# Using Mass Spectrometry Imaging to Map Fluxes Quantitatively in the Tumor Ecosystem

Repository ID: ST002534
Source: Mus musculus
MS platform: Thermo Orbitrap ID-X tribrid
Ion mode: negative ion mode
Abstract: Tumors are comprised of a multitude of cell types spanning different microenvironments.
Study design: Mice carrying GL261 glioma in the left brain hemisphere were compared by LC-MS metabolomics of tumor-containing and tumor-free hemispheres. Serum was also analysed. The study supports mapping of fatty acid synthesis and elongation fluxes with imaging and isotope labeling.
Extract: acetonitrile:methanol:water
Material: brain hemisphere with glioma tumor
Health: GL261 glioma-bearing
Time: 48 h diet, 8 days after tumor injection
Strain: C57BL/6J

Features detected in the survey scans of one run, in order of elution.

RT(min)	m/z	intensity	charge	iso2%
0.60	95.980	2.5e4	-	-
0.66	83.025	2.6e4	-	-
0.66	237.125	2.3e4	-	-
0.69	843.557	3.2e4	-	-
0.69	421.226	2.9e4	-	-
0.69	867.557	2.3e4	-	-
0.69	765.577	2.0e4	-	-
0.69	419.278	1.9e4	-	-
0.69	769.545	1.8e4	-	-
0.69	365.342	1.8e4	-	-
0.72	70.816	3.8e4	-	-
0.72	607.472	3.7e4	-	-
0.72	287.269	3.3e4	-	-
0.72	92.728	2.6e4	-	-
0.75	297.243	3.7e4	-	-
0.75	73.294	3.6e4	-	-
0.75	271.228	3.3e4	-	-
0.75	126.905	2.8e4	-	-
0.75	70.312	2.5e4	-	-
0.75	75.962	1.8e4	-	-
0.77	303.252	3.5e4	-	-
0.77	192.115	3.3e4	-	-
0.77	235.229	3.1e4	-	-
0.77	237.235	3.1e4	-	-
0.77	75.809	2.7e4	-	-
0.77	778.560	2.5e4	-	-
0.77	225.186	2.1e4	-	-
0.77	112.051	2.1e4	-	-
0.77	255.124	1.5e4	-	-
0.77	241.145	1.4e4	-	-
0.77	425.306	1.3e4	-	-
0.80	183.139	3.3e4	-	-
0.80	157.129	2.8e4	-	-
0.80	159.127	2.8e4	-	-
0.80	104.043	2.2e4	-	-
0.80	227.165	1.9e4	-	-
0.80	217.145	1.9e4	-	-
0.80	834.617	1.4e4	-	-
0.80	209.155	1.2e4	-	-
0.80	74.991	1.0e4	-	-
0.83	866.552	3.6e4	-	-
0.83	309.222	3.2e4	-	-
0.83	159.129	2.6e4	-	-
0.83	215.165	2.3e4	-	-
0.83	199.007	2.0e4	-	-
0.83	868.571	2.0e4	-	-
0.83	832.608	1.7e4	1	-
0.83	336.327	1.7e4	-	-
0.83	889.564	1.6e4	-	-
0.86	459.202	3.7e4	-	-
0.86	804.576	3.5e4	1	-
0.86	277.166	3.1e4	-	-
0.86	153.092	2.6e4	-	-
0.86	85.029	2.5e4	-	-
0.86	199.134	2.4e4	-	-
0.86	622.297	2.4e4	-	-
0.86	413.197	2.3e4	-	-
0.86	764.518	1.7e4	-	-
0.86	818.554	1.5e4	-	-
0.86	128.035	1.5e4	-	-
0.86	873.598	1.5e4	-	-
0.86	270.812	1.2e4	-	-
0.86	277.156	1.2e4	-	-
0.86	256.192	1.0e4	-	-
0.88	233.155	2.5e4	-	-
0.88	127.076	2.5e4	-	-
0.88	116.928	2.3e4	-	-
0.88	223.134	1.6e4	-	-
0.88	215.092	1.5e4	-	-
0.88	215.129	1.5e4	-	-
0.88	229.145	1.4e4	-	-
0.88	213.113	1.4e4	-	-
0.88	155.071	1.3e4	-	-
0.88	223.028	1.3e4	-	-
0.88	96.977	1.2e4	-	-
0.88	195.030	1.2e4	-	-
0.88	167.108	1.2e4	-	-
0.88	211.134	1.1e4	-	-
0.88	99.082	1.0e4	-	-
0.88	243.160	9.7e3	-	-
0.88	225.113	9.0e3	-	-
0.88	92.022	9.0e3	-	-
0.88	193.087	8.4e3	-	-
0.88	195.103	6.8e3	-	-
0.91	313.119	3.7e4	-	-
0.91	129.056	3.5e4	-	-
0.91	175.097	3.3e4	-	-
0.91	101.024	2.5e4	-	-
0.91	185.082	2.3e4	-	-
0.91	112.052	2.1e4	-	-
0.91	173.081	1.7e4	-	-
0.91	165.041	1.6e4	-	-
0.91	212.165	1.5e4	-	-
0.91	229.156	1.4e4	-	-
0.91	196.025	1.3e4	-	-
0.91	147.084	1.2e4	-	-
0.91	154.087	1.1e4	-	-
0.91	149.010	9.5e3	-	-
0.91	87.009	9.3e3	-	-
0.91	211.098	7.3e3	-	-
